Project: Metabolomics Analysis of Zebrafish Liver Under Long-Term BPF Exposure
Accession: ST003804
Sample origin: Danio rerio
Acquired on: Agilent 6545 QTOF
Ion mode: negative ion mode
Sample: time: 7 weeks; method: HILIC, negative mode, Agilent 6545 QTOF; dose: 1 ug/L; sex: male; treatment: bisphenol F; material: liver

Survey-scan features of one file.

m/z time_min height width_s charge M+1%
325.0 0.22 2.7e2 4 - -
246.0 0.25 2.9e2 9 - -
196.0 0.40 3.2e2 21 - -
129.0 0.41 2.6e2 6 - -
183.0 0.45 2.9e2 9 - -
967.0 0.51 3.2e2 6 - -
240.9 0.61 3.7e2 4 - -
210.9 0.66 3.2e2 7 - -
265.1 0.73 3.0e2 7 - -
154.9 0.76 4.0e2 13 - -
343.1 0.78 4.0e2 11 - -
499.2 0.80 3.5e2 11 - -
485.1 0.81 3.8e2 12 - -
653.3 0.91 3.9e2 4 - -
749.6 0.93 3.8e2 8 - -
261.2 0.95 3.4e2 4 - -
557.5 0.95 3.0e2 4 - -
497.3 0.96 3.7e2 4 - -
277.2 0.98 3.5e2 5 - -
426.2 0.98 3.5e2 4 - -
897.6 0.98 2.8e2 6 - -
472.3 1.00 3.3e2 4 - -
432.2 1.01 3.8e2 15 - -
370.2 1.01 3.6e2 4 - -
784.5 1.03 3.0e2 5 - -
390.2 1.04 4.2e2 7 - -
814.5 1.04 4.0e2 6 - -
239.1 1.04 3.6e2 8 - -
778.5 1.04 2.5e2 4 - -
849.5 1.06 3.5e2 4 - -
320.2 1.06 2.5e2 7 - -
932.6 1.08 4.3e2 6 - -
966.0 1.08 3.0e2 21 - -
832.6 1.09 4.3e2 6 - -
543.3 1.11 3.8e2 9 - -
259.6 1.11 3.3e2 6 - -
234.1 1.14 4.3e2 5 - -
310.1 1.16 2.9e2 4 - -
155.1 1.18 4.4e2 6 - -
318.1 1.18 3.4e2 9 - -
476.2 1.24 4.0e2 4 - -
481.2 1.26 3.2e2 6 - -
93.0 1.28 4.0e2 42 - -
404.2 1.28 3.4e2 5 - -
229.1 1.33 3.6e2 5 - -
215.0 1.34 4.3e2 13 - -
562.9 1.34 3.6e2 16 - -
147.0 1.36 3.5e2 5 - -
499.2 1.38 2.6e2 9 - -
743.4 1.43 3.5e2 12 - -
426.8 1.49 3.7e2 25 - -
428.8 1.49 3.4e2 9 - -
499.3 1.49 3.0e2 7 - -
92.0 1.56 4.0e2 10 - -
256.2 1.56 2.6e2 9 - -
171.1 1.61 2.4e2 8 - -
75.0 1.63 4.2e2 9 - -
284.3 1.63 3.1e2 12 - -
850.6 1.69 4.0e2 11 - -
841.5 1.69 3.4e2 8 1 79
834.5 1.71 2.8e2 6 - -
890.5 1.71 2.8e2 8 - -
150.0 1.74 4.3e2 35 - -
966.0 1.81 3.0e2 21 - -
89.0 1.86 3.8e2 6 - -
81.0 1.91 4.1e2 67 - -
93.0 1.91 3.8e2 41 - -
284.3 1.91 3.2e2 23 - -
212.0 1.96 3.1e2 5 - -
473.3 1.97 4.0e2 9 - -
180.0 2.02 3.8e2 11 - -
407.3 2.02 3.7e2 7 - -
106.0 2.04 3.0e2 21 - -
239.1 2.06 2.9e2 9 - -
339.2 2.06 2.3e2 10 - -
272.9 2.09 3.0e2 14 - -
477.2 2.14 4.1e2 13 - -
101.1 2.17 3.1e2 7 - -
85.0 2.19 3.9e2 24 - -
171.1 2.19 3.0e2 16 - -
238.1 2.22 3.2e2 17 - -
475.2 2.24 3.5e2 7 - -
175.0 2.24 3.0e2 5 - -
339.2 2.26 3.0e2 9 - -
447.3 2.29 3.2e2 8 - -
101.1 2.30 3.6e2 8 - -
106.0 2.30 3.3e2 4 - -
73.0 2.32 3.3e2 5 - -
150.0 2.34 3.6e2 13 - -
256.2 2.34 3.6e2 14 - -
154.9 2.37 4.4e2 23 - -
966.0 2.39 2.8e2 24 - -
167.1 2.40 2.7e2 12 - -
105.9 2.42 3.5e2 17 - -
360.2 2.42 3.0e2 10 - -
485.1 2.47 2.6e2 11 - -
272.9 2.50 3.9e2 83 - -
432.0 2.52 4.0e2 12 - -
256.2 2.52 3.7e2 34 - -
189.0 2.52 3.5e2 11 - -
126.9 2.52 3.4e2 5 - -
284.3 2.64 3.2e2 49 - -
125.9 2.69 3.0e2 11 - -
217.1 2.72 3.5e2 11 - -
85.0 2.72 2.8e2 5 - -
101.0 2.74 3.4e2 15 - -
93.0 2.79 2.8e2 11 - -
149.0 2.80 3.8e2 8 - -
150.0 2.84 2.9e2 25 - -
966.0 2.85 3.0e2 23 - -
448.0 2.85 2.9e2 5 - -
85.0 2.87 3.2e2 27 - -
101.0 2.92 4.1e2 11 - -
125.9 2.94 2.5e2 6 - -
71.0 2.95 4.1e2 9 - -
256.2 3.00 3.3e2 8 - -
232.9 3.00 3.1e2 6 - -
93.0 3.12 3.7e2 48 - -
256.2 3.13 3.2e2 7 - -
154.9 3.13 3.1e2 14 - -
101.1 3.15 3.9e2 5 - -
105.9 3.18 2.9e2 38 - -
297.2 3.20 3.6e2 37 - -
243.1 3.20 3.2e2 6 - -
210.1 3.22 4.0e2 17 - -
101.0 3.22 3.4e2 59 - -
268.9 3.25 3.0e2 8 - -
284.3 3.25 2.4e2 5 - -
256.2 3.27 3.3e2 6 - -
150.0 3.27 2.8e2 12 - -
334.1 3.28 2.6e2 10 - -
208.9 3.30 3.4e2 24 - -
393.1 3.30 2.6e2 7 - -
966.0 3.32 2.6e2 16 - -
410.1 3.33 2.9e2 6 - -
322.1 3.35 3.2e2 14 - -
85.0 3.35 2.8e2 12 - -
256.2 3.37 2.5e2 8 - -
141.0 3.38 3.3e2 12 - -
135.0 3.38 3.1e2 7 - -
359.0 3.38 2.9e2 6 - -
281.0 3.43 4.2e2 12 - -
105.9 3.43 3.4e2 27 - -
81.0 3.50 3.5e2 10 - -
183.0 3.52 3.0e2 6 - -
403.9 3.63 3.8e2 10 - -
80.0 3.65 4.3e2 31 - -
85.0 3.71 4.1e2 18 - -
87.0 3.71 3.3e2 5 - -
81.0 3.76 3.5e2 11 - -
87.0 3.78 3.9e2 11 - -
157.1 3.80 3.8e2 13 - -
365.0 3.83 3.8e2 10 - -
347.0 3.85 3.7e2 8 - -
101.1 3.86 4.0e2 46 - -
184.1 3.86 3.0e2 30 - -
272.9 3.86 2.6e2 7 - -
87.0 3.90 3.6e2 13 - -
356.1 3.90 3.3e2 10 - -
157.1 3.98 3.4e2 33 - -
188.1 4.18 3.8e2 9 - -
256.1 4.23 3.3e2 23 - -
87.0 4.23 2.8e2 5 - -
538.2 4.34 4.0e2 7 - -
524.7 4.36 3.8e2 6 - -
315.0 4.36 2.8e2 5 - -
336.9 4.39 2.5e2 5 - -
136.0 4.41 3.1e2 22 - -
141.0 4.43 3.7e2 7 - -
560.9 4.44 4.3e2 180 - -
89.0 4.46 2.9e2 19 - -
328.0 4.48 3.8e2 4 - -
157.1 4.56 3.3e2 10 - -
181.0 4.58 4.0e2 4 - -
203.1 4.59 4.0e2 4 - -
245.1 4.59 3.1e2 4 - -
101.0 4.63 3.6e2 33 - -
99.0 4.64 3.6e2 14 - -
75.0 4.66 3.5e2 21 - -
102.1 4.68 3.6e2 10 - -
157.1 4.71 4.3e2 11 - -
87.0 4.71 3.7e2 17 - -
169.9 4.71 3.7e2 6 - -
202.1 4.73 4.0e2 7 - -
143.1 4.74 3.6e2 24 - -
293.2 4.78 3.9e2 30 - -
336.9 4.79 3.9e2 18 - -
294.1 4.81 4.1e2 5 - -
157.1 4.81 3.8e2 13 - -
189.0 4.81 3.5e2 7 - -
326.0 4.81 3.4e2 5 - -
209.0 4.83 4.0e2 13 - -
311.2 4.83 3.2e2 6 - -
140.1 4.84 3.9e2 37 - -
345.0 4.84 3.6e2 4 - -
165.0 4.86 3.5e2 11 - -
85.0 4.91 3.4e2 7 - -
288.9 4.91 3.0e2 7 - -
87.0 4.92 3.1e2 10 - -
330.9 4.94 3.6e2 6 - -
